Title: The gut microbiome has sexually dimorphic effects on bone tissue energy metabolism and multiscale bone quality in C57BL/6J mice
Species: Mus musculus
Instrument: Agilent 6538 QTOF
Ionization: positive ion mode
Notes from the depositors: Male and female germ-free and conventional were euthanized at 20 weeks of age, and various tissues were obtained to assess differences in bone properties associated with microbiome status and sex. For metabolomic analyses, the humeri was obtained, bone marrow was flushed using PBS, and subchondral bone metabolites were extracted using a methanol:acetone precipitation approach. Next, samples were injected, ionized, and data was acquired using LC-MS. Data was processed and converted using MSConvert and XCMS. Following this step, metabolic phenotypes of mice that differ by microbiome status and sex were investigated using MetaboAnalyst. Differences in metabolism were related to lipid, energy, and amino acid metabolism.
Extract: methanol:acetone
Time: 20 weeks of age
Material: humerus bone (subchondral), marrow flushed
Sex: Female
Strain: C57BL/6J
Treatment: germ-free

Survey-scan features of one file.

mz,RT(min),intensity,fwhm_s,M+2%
100.074,16.76,1.3e3,23,-
110.067,16.76,1.3e3,41,-
1543.932,16.78,8.6e2,12,-
441.287,16.78,8.2e2,14,-
141.953,16.80,3.1e3,14,-
138.097,16.82,4.2e3,75,-
114.914,16.82,1.7e3,18,-
425.210,16.82,1.3e3,30,-
305.148,16.85,1.6e3,48,-
164.925,16.85,1.3e3,29,-
259.125,16.85,7.8e2,8,-
231.249,16.87,9.6e2,14,-
132.099,16.89,1.5e3,45,-
160.176,16.89,1.4e3,29,-
178.024,16.89,1.4e3,29,-
126.997,16.89,1.2e3,38,-
139.002,16.89,1.2e3,10,-
138.961,16.89,1.1e3,30,-
99.998,16.91,2.1e3,331,-
245.095,16.91,1.4e3,54,-
347.125,16.91,8.8e2,10,-
1243.958,16.94,1.7e3,183,-
161.981,16.94,1.3e3,10,-
269.129,16.94,1.2e3,22,-
297.164,16.94,1.1e3,5,-
124.963,16.96,3.7e3,193,-
108.961,16.96,2.3e3,11,-
102.053,16.96,1.6e3,120,-
109.099,17.01,1.4e3,11,-
141.957,17.03,3.2e3,14,-
130.978,17.03,1.7e3,19,-
276.886,17.03,1.3e3,53,-
217.103,17.07,5.1e3,20,-
142.970,17.07,2.8e3,20,-
111.940,17.07,1.6e3,14,-
114.951,17.12,2.0e3,14,-
133.004,17.12,1.4e3,23,-
266.954,17.12,1.1e3,14,-
158.976,17.14,2.2e3,18,-
270.912,17.14,1.7e3,67,-
102.053,17.14,1.4e3,8,-
148.906,17.16,1.4e3,16,-
201.883,17.16,1.3e3,16,-
160.176,17.16,1.2e3,7,-
425.210,17.16,1.2e3,18,-
353.263,17.19,2.7e3,129,-
143.995,17.21,1.9e3,78,-
134.940,17.23,1.5e3,34,-
110.956,17.23,1.2e3,12,-
112.987,17.23,1.1e3,29,-
295.188,17.23,9.6e2,12,-
130.982,17.26,1.3e3,33,-
231.249,17.26,1.2e3,12,-
100.074,17.26,1.2e3,18,-
134.891,17.26,1.1e3,10,-
215.083,17.28,1.3e3,25,-
176.986,17.28,1.2e3,10,-
217.097,17.30,4.2e3,23,-
110.056,17.30,1.7e3,29,-
106.062,17.30,1.7e3,230,-
285.276,17.32,2.1e3,12,-
178.024,17.32,1.3e3,10,-
250.174,17.32,1.3e3,26,-
193.991,17.32,1.2e3,16,-
297.164,17.32,1.2e3,20,-
290.938,17.35,9.3e2,11,-
126.062,17.35,9.0e2,16,-
120.952,17.37,1.3e3,8,-
100.939,17.39,2.9e3,15,-
1559.919,17.39,1.2e3,10,-
256.902,17.44,1.1e3,14,-
240.953,17.46,2.3e3,86,-
215.083,17.46,1.3e3,19,-
138.961,17.46,1.2e3,37,-
133.004,17.46,1.0e3,8,-
120.949,17.48,1.5e3,10,-
150.123,17.48,1.3e3,75,-
110.970,17.48,1.3e3,16,-
164.916,17.48,1.1e3,11,-
162.916,17.48,9.6e2,10,-
109.099,17.50,1.0e3,11,-
259.108,17.50,8.4e2,11,-
244.915,17.53,3.5e3,285,-
425.210,17.53,1.1e3,23,-
137.106,17.55,1.6e3,19,-
305.239,17.55,1.1e3,27,-
120.078,17.55,1.1e3,20,-
175.915,17.55,1.1e3,12,-
102.053,17.57,1.7e3,38,-
158.946,17.62,1.9e3,18,-
126.961,17.62,1.6e3,16,-
193.923,17.62,1.4e3,11,-
1521.954,17.62,1.3e3,184,-
173.076,17.62,1.1e3,14,-
210.901,17.62,1.0e3,16,-
342.231,17.62,1.0e3,7,-
105.940,17.64,1.7e3,31,-
134.887,17.64,1.2e3,7,-
217.103,17.66,4.9e3,29,-
130.982,17.66,1.6e3,11,-
226.906,17.66,1.4e3,19,-
150.933,17.66,1.4e3,8,-
108.077,17.69,1.3e3,26,-
100.074,17.69,1.1e3,15,-
150.912,17.71,1.2e3,16,-
126.965,17.73,2.2e3,15,-
301.134,17.73,2.0e3,335,-
250.174,17.73,1.1e3,12,-
208.906,17.75,1.4e3,11,-
149.042,17.75,1.2e3,15,-
1543.933,17.75,9.8e2,34,-
214.915,17.78,3.8e3,181,-
218.915,17.78,1.3e3,25,-
134.988,17.78,1.2e3,23,-
122.946,17.80,6.5e3,199,-
125.984,17.80,1.9e3,174,-
193.972,17.80,1.9e3,22,-
224.909,17.80,1.1e3,10,-
124.012,17.82,2.6e3,106,-
297.164,17.82,1.5e3,31,-
172.856,17.82,1.2e3,8,-
104.051,17.82,8.7e2,18,-
102.951,17.85,2.0e3,57,-
132.936,17.85,1.2e3,22,-
156.957,17.85,1.1e3,11,-
245.095,17.87,9.6e2,11,-
110.970,17.89,1.4e3,33,-
150.123,17.89,1.1e3,12,-
138.101,17.91,2.9e3,14,-
294.896,17.91,2.1e3,147,-
142.954,17.91,1.3e3,19,-
113.935,17.91,1.2e3,10,-
100.939,17.96,3.4e3,22,-
205.905,17.96,1.6e3,53,-
121.964,17.96,1.4e3,15,-
141.957,17.98,5.9e3,22,-
137.106,17.98,1.5e3,10,-
126.124,18.00,2.3e3,98,-
132.063,18.03,2.6e3,23,-
178.024,18.03,1.9e3,74,-
130.155,18.03,1.3e3,12,-
123.054,18.05,3.3e3,139,-
161.977,18.05,2.2e3,14,-
126.961,18.05,2.1e3,7,-
100.074,18.05,1.0e3,8,-
158.972,18.07,2.8e3,69,-
126.997,18.07,2.1e3,120,-
130.978,18.09,1.8e3,33,-
218.915,18.09,1.1e3,19,-
120.964,18.12,6.2e3,74,-
168.951,18.12,3.7e3,20,-
158.976,18.14,2.3e3,16,-
176.986,18.14,1.4e3,11,-
208.911,18.16,1.2e3,20,-
172.861,18.16,1.2e3,15,-
149.021,18.19,1.0e3,11,-
142.970,18.21,2.6e3,5,-
111.943,18.21,2.2e3,12,-
121.968,18.21,1.2e3,11,-
138.101,18.25,2.3e3,34,-
285.271,18.25,2.2e3,63,-
277.210,18.25,1.1e3,18,-
285.276,18.28,2.4e3,26,-
149.042,18.28,1.4e3,31,-
305.154,18.28,1.1e3,12,-
134.891,18.30,2.9e3,22,-
150.912,18.30,1.9e3,30,-
193.928,18.30,1.6e3,37,-
193.991,18.30,1.6e3,63,-
243.936,18.32,1.3e3,25,-
105.940,18.34,1.7e3,12,-
137.102,18.34,1.5e3,16,-
381.291,18.37,1.5e3,159,-
118.907,18.39,3.4e3,135,-
231.905,18.39,1.3e3,18,-
215.083,18.39,1.3e3,11,-
133.008,18.39,1.2e3,19,-
162.912,18.39,1.1e3,22,-
150.929,18.41,1.5e3,40,-
132.936,18.41,1.2e3,30,-
231.249,18.41,1.1e3,11,-
102.007,18.41,1.0e3,10,-
110.970,18.44,1.8e3,14,-
208.906,18.44,1.8e3,19,-
120.949,18.46,1.6e3,10,-
111.940,18.48,2.9e3,27,-
102.127,18.48,1.1e3,10,-
220.932,18.50,2.3e3,67,-
204.889,18.50,1.5e3,19,-
425.210,18.50,1.4e3,22,-
110.056,18.50,1.4e3,54,-
166.936,18.53,3.9e3,121,-
120.964,18.55,6.6e3,10,-
158.976,18.55,2.1e3,12,-
191.938,18.57,1.8e3,95,-
156.957,18.57,1.6e3,10,-
138.961,18.57,1.5e3,19,-
285.276,18.59,2.4e3,20,-
172.856,18.59,2.1e3,20,-
177.950,18.62,1.5e3,16,-
